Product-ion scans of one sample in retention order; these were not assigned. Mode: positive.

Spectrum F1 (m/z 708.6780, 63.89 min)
184.0909 27.85
186.1715 8.91
397.3303 6.08
427.4023 9.11
435.3932 6.82
451.4093 5.27
463.4766 6.08
567.7540 8.16
646.6060 7.76
648.4075 12.97
649.3314 6.03
650.5201 9.90
663.6008 88.12
667.3928 26.76
673.8411 5.23
690.6230 63.33
691.5706 100.00
699.8622 5.82

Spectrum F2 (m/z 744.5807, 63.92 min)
183.9609 100.00
184.8396 1.34
367.3282 1.14
378.2286 2.07
406.4198 2.62
480.3696 1.36
504.3834 5.27
603.5370 35.57
604.6355 1.21
683.8250 1.54
684.5217 13.32
685.6172 5.36
725.7292 4.21
726.5887 8.87
727.5508 1.96
744.5917 7.97

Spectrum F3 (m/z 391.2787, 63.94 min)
113.0458 3.04
149.0847 3.10
166.9838 3.77
261.0514 3.28
279.0656 22.50
293.3415 10.57
294.2852 100.00
299.2852 2.01
334.2918 3.91
335.2678 1.98
373.3438 1.78
375.4048 1.47

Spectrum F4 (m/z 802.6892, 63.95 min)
183.9717 100.00
184.9787 13.65
185.9509 8.86
519.5269 1.36
521.4498 1.88
547.6559 1.70
551.5270 1.35
565.6466 1.12
579.5353 1.69
597.3101 1.13
618.6271 1.79
661.6943 3.38
662.7113 54.15
760.5359 2.04
781.7047 1.35
785.7306 13.32
786.6713 1.30
788.8038 1.02

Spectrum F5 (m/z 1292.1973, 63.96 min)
642.2314 14.10
644.7465 15.19
660.6993 11.07
670.6299 100.00
701.1649 11.16
702.4316 12.65
897.7095 16.86
991.1372 16.91
1020.7130 11.04
1021.8708 21.70
1025.5547 12.61
1097.6741 11.80
1155.8213 18.19
1203.9084 20.25
1234.2968 10.77
1265.6338 11.53
1274.2144 24.72
1275.1473 33.67

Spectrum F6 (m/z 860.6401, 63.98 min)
91.0531 8.66
93.0686 8.68
95.0843 10.76
105.0685 7.52
107.0840 5.95
109.0998 5.56
119.0840 6.97
121.0995 5.91
124.9982 6.46
131.0838 4.80
133.0991 5.36
145.0996 4.26
184.0705 100.00
185.0742 9.62
186.0747 4.76
376.3885 18.86
387.2841 35.60
474.3624 9.72

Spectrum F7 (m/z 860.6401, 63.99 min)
184.0118 29.32
474.4594 27.69
576.5929 59.36
578.3778 28.87
653.5297 23.04
654.3694 23.24
675.6847 28.92
677.8367 58.72
737.6222 21.99
782.5050 32.33
795.6334 28.45
798.1692 47.94
800.0227 26.77
801.7090 100.00
817.7876 97.84
830.9119 38.41
842.0825 45.54
851.1437 58.72

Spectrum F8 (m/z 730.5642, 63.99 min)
95.0843 4.93
97.0999 3.36
107.0841 1.24
109.0996 3.55
111.1152 2.08
121.0994 4.17
123.1151 1.62
135.1147 3.81
149.1301 2.35
184.0704 15.14
247.2383 2.26
265.2485 4.05
266.2805 2.10
294.3113 8.61
339.2843 100.00
364.2556 4.21
367.3153 26.07
392.2867 15.52

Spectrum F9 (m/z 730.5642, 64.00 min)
184.0866 3.79
339.2852 18.97
364.2438 22.61
367.4180 7.90
390.3899 1.08
392.3034 100.00
393.2215 1.89
589.6790 3.97
670.6439 1.33
712.6279 21.40

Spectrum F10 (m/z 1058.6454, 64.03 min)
390.0192 61.92
390.9431 21.07
426.0978 43.69
621.3678 41.22
622.1268 18.78
749.5101 30.28
751.6266 59.17
755.0989 25.75
774.7526 24.23
792.7352 27.09
917.6643 22.45
998.7380 44.16
999.5939 48.53
1000.9070 22.79
1002.8706 84.75
1020.6115 29.28
1022.9181 100.00
1040.9279 63.16

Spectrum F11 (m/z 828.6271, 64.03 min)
124.9979 2.97
184.0702 100.00
185.0739 16.52
186.0745 4.79
349.3415 1.04
687.6168 10.55

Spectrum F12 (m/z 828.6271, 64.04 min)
183.9929 47.41
185.0496 15.41
186.0593 7.55
546.4364 2.42
576.3306 3.04
605.9634 2.70
643.6314 2.80
666.9266 2.94
687.6456 76.66
688.2646 2.71
753.7225 2.40
768.8275 3.70
769.7662 9.69
780.7699 3.11
810.0427 2.51
811.1165 5.80
819.5156 6.11
828.6206 100.00

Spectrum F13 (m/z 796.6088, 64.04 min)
183.9933 3.47
264.1999 1.12
265.2275 1.42
368.3844 2.51
591.7106 2.03
613.7530 2.70
616.0978 3.71
616.7797 9.20
617.7423 1.56
634.6520 100.00
635.6384 1.41
737.5822 99.95
738.4235 3.02
778.7916 1.80

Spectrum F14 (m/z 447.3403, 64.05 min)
99.9724 2.46
112.9737 2.93
127.8847 2.46
149.0209 100.00
280.1553 2.33
281.8094 2.54
299.9967 2.48
347.3112 2.99
349.3605 35.55
441.7220 2.92
444.1580 2.48

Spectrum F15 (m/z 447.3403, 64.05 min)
95.0255 12.54
141.1238 56.55
147.0480 13.09
178.1280 24.03
191.2227 11.00
241.2909 5.90
289.0630 17.68
305.6826 25.61
349.3216 100.00
373.1214 25.07
377.6976 9.42
430.9722 82.90
432.3392 54.15

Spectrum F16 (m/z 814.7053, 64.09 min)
184.0265 100.00
185.0429 3.91
420.2831 1.02
461.3901 1.27
489.3204 3.07
532.6429 1.48
636.6953 1.12
652.7512 23.49
673.8407 2.37
716.8732 1.52
727.5817 2.36
742.9581 1.62
749.9111 1.49
755.6329 7.78
771.7080 2.04
780.4150 1.26
796.6062 10.33

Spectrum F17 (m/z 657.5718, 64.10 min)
95.0842 10.03
109.0996 7.69
121.0993 8.06
135.1147 8.61
145.0990 8.09
159.1143 8.50
173.1296 8.38
187.1451 8.44
201.1604 21.03
215.1759 19.75
264.2642 15.87
265.2675 8.62
290.2798 9.18
295.2375 19.45
313.2477 100.00
331.2578 11.44
387.2837 22.95
657.5698 55.27

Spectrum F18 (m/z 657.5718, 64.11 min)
201.1492 4.64
215.1223 5.28
264.3034 3.94
265.3051 3.82
291.3473 3.59
295.2255 14.34
313.2612 43.77
331.2358 4.72
369.2605 5.18
387.2790 55.91
389.3178 63.67
565.6057 5.00
583.6970 3.20
601.6689 3.63
627.7266 3.18
638.7822 10.13
639.6431 100.00
640.3897 4.45

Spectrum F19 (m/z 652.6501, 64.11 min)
95.0842 10.57
97.0998 5.32
109.0996 6.69
111.1152 2.17
123.1147 3.67
254.2803 3.54
255.2835 2.57
266.2800 38.26
267.2833 26.22
284.2903 56.59
285.2936 40.72
302.3001 3.50
303.3037 3.38
311.2886 2.25
368.3829 25.61
369.3865 39.04
617.6330 11.89
635.6428 100.00

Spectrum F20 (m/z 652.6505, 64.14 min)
95.0842 2.95
97.0998 1.13
109.0997 2.24
123.1151 1.40
266.2801 20.23
284.2904 40.87
297.2752 1.18
302.3007 8.40
311.2901 1.11
368.3829 17.58
616.6291 6.74
634.6393 100.00

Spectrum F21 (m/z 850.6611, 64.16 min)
183.9971 32.86
532.2664 2.08
554.4156 2.41
564.5573 1.38
580.6908 1.92
584.3809 1.37
637.1542 2.19
667.6677 4.60
668.5013 1.58
687.6876 3.67
709.7418 36.11
727.7168 14.22
768.7463 1.39
791.5414 31.35
792.4865 3.80
807.7018 100.00
808.6093 5.65
833.0194 2.19

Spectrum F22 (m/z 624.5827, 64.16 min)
176.9465 3.95
222.9122 5.05
266.2810 24.01
284.2906 39.53
297.2748 8.25
302.3022 9.74
304.9393 7.73
327.7064 3.91
340.3525 16.14
360.9666 6.89
371.2078 3.83
590.2049 4.68
606.6086 100.00

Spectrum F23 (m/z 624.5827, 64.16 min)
284.2308 6.73
297.2797 1.15
311.2825 1.76
368.1394 1.10
564.5642 1.08
568.4653 1.49
588.6407 1.31
589.6813 9.91
606.6319 100.00
607.6131 14.01
608.9373 1.35
615.6047 1.08

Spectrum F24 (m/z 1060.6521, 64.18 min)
390.0834 42.48
412.2167 14.92
465.2846 15.67
498.3823 25.92
750.4805 21.47
782.6664 16.41
830.5543 22.59
835.7333 18.19
877.7574 18.08
937.6484 22.98
944.0277 16.75
1000.7861 38.52
1004.9598 38.68
1016.6139 32.68
1022.6919 100.00
1024.8499 43.50
1042.6360 52.98
1043.2706 37.15

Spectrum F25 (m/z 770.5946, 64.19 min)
184.0588 11.93
431.2989 2.17
565.5979 5.74
657.4594 1.63
711.6704 100.00
717.7089 3.14
727.8704 1.30
738.7095 1.28

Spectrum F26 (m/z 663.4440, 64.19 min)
93.0687 5.93
95.0842 34.57
96.0876 8.55
97.0998 18.79
109.0997 22.97
110.1029 6.48
111.1153 11.36
121.0993 12.38
123.1151 9.98
135.1147 14.14
136.1182 5.21
149.1303 5.81
265.2484 7.12
439.1964 14.86
495.2580 100.00
551.3193 54.54
607.3802 11.28
645.6245 5.67

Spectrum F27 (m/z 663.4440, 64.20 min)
265.2460 1.73
266.2557 1.77
322.3137 1.32
551.3687 13.33
607.4256 100.00
644.7111 3.32
645.6299 2.90

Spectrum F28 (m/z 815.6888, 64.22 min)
184.0355 100.00
184.9731 14.00
757.6542 1.26
798.7638 22.39

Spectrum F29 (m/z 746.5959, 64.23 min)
184.1001 100.00
186.0821 2.67
265.1111 5.90
424.1134 3.30
461.7528 7.03
463.3293 4.72
476.1274 6.16
552.5224 2.13
565.6704 3.16
621.5388 2.83
648.7968 6.09
688.4426 6.37
727.7079 4.54
730.2358 4.30

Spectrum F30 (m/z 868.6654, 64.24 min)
183.9820 100.00
464.3805 17.03
490.5356 9.34
528.2410 6.67
542.3091 26.69
544.3003 10.47
560.5516 6.49
584.1731 16.48
586.5928 14.40
604.5513 9.37
661.6848 9.88
770.8082 10.03
781.8319 24.30
808.8982 11.76
809.6633 15.82
825.6759 56.27
849.8878 7.02
850.9207 12.75

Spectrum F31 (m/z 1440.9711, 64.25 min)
495.3068 21.62
589.5641 21.37
657.3671 29.03
667.6898 22.00
720.6057 27.12
734.7390 25.54
796.7471 23.28
878.3752 38.84
1032.3945 25.29
1100.8978 30.05
1220.0598 26.59
1299.8206 100.00
1344.3982 23.66
1380.9951 33.08
1409.5117 22.38
1422.1406 36.96
1423.2616 81.01
1424.1443 38.89

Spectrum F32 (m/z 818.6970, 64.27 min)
104.1055 1.10
124.9978 3.12
184.0703 100.00
185.0739 26.56
186.0746 16.22
187.0784 1.57

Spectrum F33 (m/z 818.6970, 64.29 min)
183.9630 100.00
185.0036 35.25
185.9952 21.72
187.1582 2.81
518.5406 1.22
533.4312 1.69
633.5814 12.81
635.6943 1.99
677.6121 2.67
695.6121 1.01
720.6893 1.12
730.8857 1.50
741.8302 1.36
759.5835 30.66
760.7620 1.31
775.5304 4.16
800.7755 30.71
801.8927 2.56

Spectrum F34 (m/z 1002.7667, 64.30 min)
392.2215 8.22
426.0375 4.99
428.2659 6.49
595.6091 3.71
640.0729 4.46
660.6600 26.61
688.5178 4.14
721.6945 4.23
735.3914 5.00
877.3677 5.09
942.4709 18.57
966.5403 4.52
973.1655 4.32
983.9933 21.42
984.8025 100.00
985.8296 14.23
987.7875 7.72
994.4661 4.43

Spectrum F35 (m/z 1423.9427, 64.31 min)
749.5352 20.66
821.5797 22.44
825.6229 18.49
847.8220 42.31
849.5917 100.00
851.0771 30.10
852.9185 19.90
876.5115 19.44
1181.8826 35.25
1251.5804 18.71
1301.9219 33.13
1363.1802 21.06
1368.2705 24.84
1369.3805 19.99
1372.9221 40.96
1390.3398 19.90
1395.5061 21.33
1406.0892 37.87

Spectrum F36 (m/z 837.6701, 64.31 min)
146.9795 18.59
184.0703 44.24
207.9952 1.02
615.6174 2.55
633.5578 1.27
633.6340 2.40
654.6039 13.31
655.6093 100.00
778.5947 3.59
779.6000 44.19

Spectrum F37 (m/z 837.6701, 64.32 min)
654.6981 1.18
655.6749 3.58
658.7085 16.40
660.7042 1.18
676.7939 6.71
778.7009 7.28
779.6674 100.00
780.5131 2.10
820.7421 1.73

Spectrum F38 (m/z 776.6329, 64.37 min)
184.0182 100.00
185.0225 24.77
186.0276 8.67
392.3309 3.48
512.5106 1.02
591.6251 24.65
635.6376 7.35
652.7035 5.48
758.7141 2.30

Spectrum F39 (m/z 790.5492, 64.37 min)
184.0848 86.99
185.0572 17.07
322.2441 17.93
506.0919 32.68
569.6912 6.54
628.7971 9.47
666.6207 100.00
691.8727 6.07
712.6450 32.86
731.7389 27.61
760.4093 17.12
765.4670 8.13
772.7787 42.18
774.2705 12.20

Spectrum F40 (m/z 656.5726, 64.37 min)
95.0842 15.50
97.0998 2.21
109.0996 15.39
123.1151 4.08
165.1611 2.61
183.1713 19.38
250.2492 3.54
262.2488 29.64
264.2643 15.08
280.2593 4.29
282.2747 3.69
290.2798 15.69
292.2942 2.87
308.2898 3.24
411.3400 5.35
439.3715 100.00
467.4025 4.75
638.6149 1.81

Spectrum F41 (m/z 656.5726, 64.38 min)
262.2035 3.79
264.2827 1.84
290.3208 1.86
411.3044 5.94
439.3745 100.00
467.4281 6.50
626.7293 1.82
638.0081 1.18
638.6940 15.89

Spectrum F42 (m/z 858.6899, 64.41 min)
184.0116 73.95
339.1765 15.94
434.2231 14.57
456.1917 14.58
475.2408 18.68
497.7569 24.10
532.9075 12.46
534.3132 18.00
575.5276 17.86
641.3586 16.69
673.9185 13.37
735.5413 20.88
815.6904 99.35
837.7760 13.30
841.5342 20.64
849.4684 100.00
850.1940 19.83
854.5347 12.69

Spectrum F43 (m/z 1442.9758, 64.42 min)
696.8519 30.36
770.3853 19.75
825.7472 20.01
841.5641 19.28
849.3357 20.56
852.8416 30.26
853.7402 30.52
869.5035 26.00
874.7919 18.52
878.4279 17.99
936.7510 22.11
978.9797 20.01
1161.2120 28.91
1238.9834 29.63
1403.7574 23.53
1408.2512 18.65
1424.3738 27.92
1425.3136 100.00

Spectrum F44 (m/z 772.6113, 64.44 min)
184.0554 100.00
269.0732 1.48
295.0586 1.57
392.4305 2.19
445.4084 3.20
464.0997 2.94
508.4748 2.19
532.4476 2.89
631.4650 1.51
695.9481 1.26
713.6813 13.85
754.6705 1.02

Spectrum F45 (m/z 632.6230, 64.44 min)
95.0844 2.51
97.1000 1.65
109.0999 2.17
111.1155 0.90
123.1153 1.20
137.1306 0.54
262.2494 0.97
263.2528 1.26
266.2806 9.58
267.2841 1.32
284.2910 11.57
285.2943 1.50
331.3314 0.71
349.3420 1.53
366.3684 2.50
614.6151 5.94
615.6198 2.17
632.6248 100.00

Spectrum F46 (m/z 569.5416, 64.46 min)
129.0598 10.31
149.1902 40.85
311.3084 55.69
401.8633 14.07
471.2645 29.01
480.9679 30.34
483.0955 25.51
509.4148 38.25
535.5896 50.75
542.3339 19.78
551.3637 100.00

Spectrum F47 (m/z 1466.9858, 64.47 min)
718.6171 23.29
720.6910 41.87
734.6344 15.78
746.6488 100.00
747.7850 20.19
748.7485 32.42
761.9706 13.54
763.1531 22.94
810.8114 16.67
849.2603 23.77
1299.6484 16.55
1366.3811 13.31
1407.4557 20.14
1409.0581 31.27
1431.4271 15.76
1435.0100 14.18
1448.2325 19.03
1449.0345 24.23

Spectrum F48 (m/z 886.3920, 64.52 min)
99.0427 17.66
100.0743 6.50
114.0897 5.83
117.0528 2.53
184.0703 45.21
185.0737 1.33
336.3573 7.76
338.3729 6.06
352.3886 8.59
354.3672 1.58
394.3982 12.82
440.4040 1.63
563.0421 26.64
578.0547 1.47
592.0679 2.48
606.0835 20.01
868.3809 5.38
886.3928 100.00

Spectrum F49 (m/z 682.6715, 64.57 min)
283.2244 3.50
284.2688 2.96
297.2968 17.72
311.2668 9.55
372.1625 3.47
395.4823 4.39
411.3628 12.89
437.4644 10.35
454.6921 2.87
465.5473 4.94
502.5829 7.54
559.7024 2.98
565.6736 2.96
622.4359 5.92
624.5278 3.55
658.4197 3.12
664.6876 100.00
665.5895 11.46

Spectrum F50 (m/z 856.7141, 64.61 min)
184.0210 46.07
185.0977 4.57
517.2996 4.35
522.2422 3.09
543.2438 5.06
600.4398 6.56
686.9727 4.63
715.6626 9.21
768.0536 3.56
769.3022 5.09
796.5660 3.62
797.7241 17.69
813.6881 17.98
830.0533 4.20
836.7092 5.50
837.6228 5.47
838.7556 100.00
839.7802 6.26

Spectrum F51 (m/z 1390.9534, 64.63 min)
736.6804 42.01
737.7473 43.12
764.6895 48.77
779.7032 30.84
811.5267 64.53
829.6199 40.05
927.6094 34.56
1003.6630 72.07
1021.8303 30.86
1057.7898 52.36
1078.7404 35.72
1114.7096 37.38
1155.0154 97.64
1292.5294 32.81
1331.4857 60.99
1358.8097 35.33
1372.5277 100.00
1373.6912 52.41

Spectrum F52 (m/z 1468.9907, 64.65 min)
720.6284 100.00
721.7670 50.54
734.6263 25.05
735.8418 24.55
748.7493 89.45
749.6208 37.04
752.2627 34.64
774.8309 27.78
838.0601 25.07
851.5111 36.60
869.5002 25.63
870.6976 48.85
895.4807 97.90
905.2094 26.27
1129.1350 24.71
1207.2179 30.03
1409.4009 35.13
1451.2040 67.97

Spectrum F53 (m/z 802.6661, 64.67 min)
183.9744 100.00
184.9689 4.38
186.1100 1.98
506.8099 2.01
619.7385 1.19
661.6595 18.97
742.4174 1.36
784.8191 1.59

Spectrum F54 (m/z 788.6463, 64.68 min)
184.0603 100.00
185.0928 1.72
280.1198 4.71
320.3434 5.22
323.3677 3.20
394.3595 13.60
503.3068 2.90
635.7700 3.48
642.7626 2.34
664.7794 2.77
758.4388 4.66
769.8169 3.22
788.6549 18.80

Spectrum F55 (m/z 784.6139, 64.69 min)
184.0350 53.96
390.3616 6.91
392.4346 16.71
393.4278 18.70
396.2749 12.45
455.1906 10.46
477.3550 6.57
488.2096 15.78
544.2354 8.59
588.6397 10.00
638.6630 8.95
725.5992 100.00
726.7472 20.39
728.1140 7.30
728.8354 14.25
748.6154 6.73
758.4031 17.57
766.6116 56.59

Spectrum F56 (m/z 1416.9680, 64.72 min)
630.5028 13.15
634.6488 13.22
664.4246 18.81
717.6378 17.36
822.4182 15.82
825.6074 24.35
853.5330 17.57
893.8938 10.31
980.7665 11.24
1047.9303 13.88
1207.5333 10.59
1232.9175 10.79
1293.8567 15.73
1358.9589 26.56
1371.2665 13.53
1387.5613 26.07
1399.1147 100.00
1400.1290 19.35

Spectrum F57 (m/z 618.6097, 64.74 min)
95.0842 1.22
250.2493 1.60
252.2649 22.56
264.2645 100.00
278.2802 3.94
282.2748 20.87
354.3678 2.42
600.5981 1.55
618.6080 1.75

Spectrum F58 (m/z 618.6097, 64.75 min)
250.2658 1.18
252.2521 5.21
264.2748 74.71
265.2852 1.57
278.2727 2.72
282.2584 7.05
354.4256 5.63
396.4898 1.02
588.6648 16.82
600.6259 100.00
601.2421 4.50

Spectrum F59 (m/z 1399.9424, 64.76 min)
575.5444 46.98
576.4973 74.92
739.9650 31.23
823.6055 28.41
824.6443 35.34
833.8884 34.74
850.6233 50.44
852.6039 39.46
876.8645 36.79
999.4111 32.66
1125.8527 35.81
1143.4596 29.13
1311.2004 40.91
1341.9929 78.10
1344.7225 35.24
1368.3561 34.35
1382.0978 100.00
1383.5909 34.62

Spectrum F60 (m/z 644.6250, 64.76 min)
95.0843 1.21
109.0997 1.00
121.0995 1.37
250.2495 2.04
252.2650 11.82
264.2646 100.00
266.2803 4.71
278.2803 37.96
282.2750 20.01
296.2905 7.28
626.6149 2.14
644.6228 1.38

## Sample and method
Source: Homo sapiens
Instrument: LTQ Orbitrap Velos
Study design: Human Calu-3 lung cells were infected with pandemic H1N1 influenza virus (Cal04) or mock-infected, and lipids were profiled over a time course. Five biological replicates per condition and time point were collected.
Treatment: pandemic H1N1 influenza virus (Cal04)
Material: cultured lung cells, lipid extract
Extract: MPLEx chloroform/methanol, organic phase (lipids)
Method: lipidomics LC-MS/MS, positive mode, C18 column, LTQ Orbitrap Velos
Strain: Calu-3
Time: 48 h
Title: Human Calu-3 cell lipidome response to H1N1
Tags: omics, lipidomics, H7N9
MassIVE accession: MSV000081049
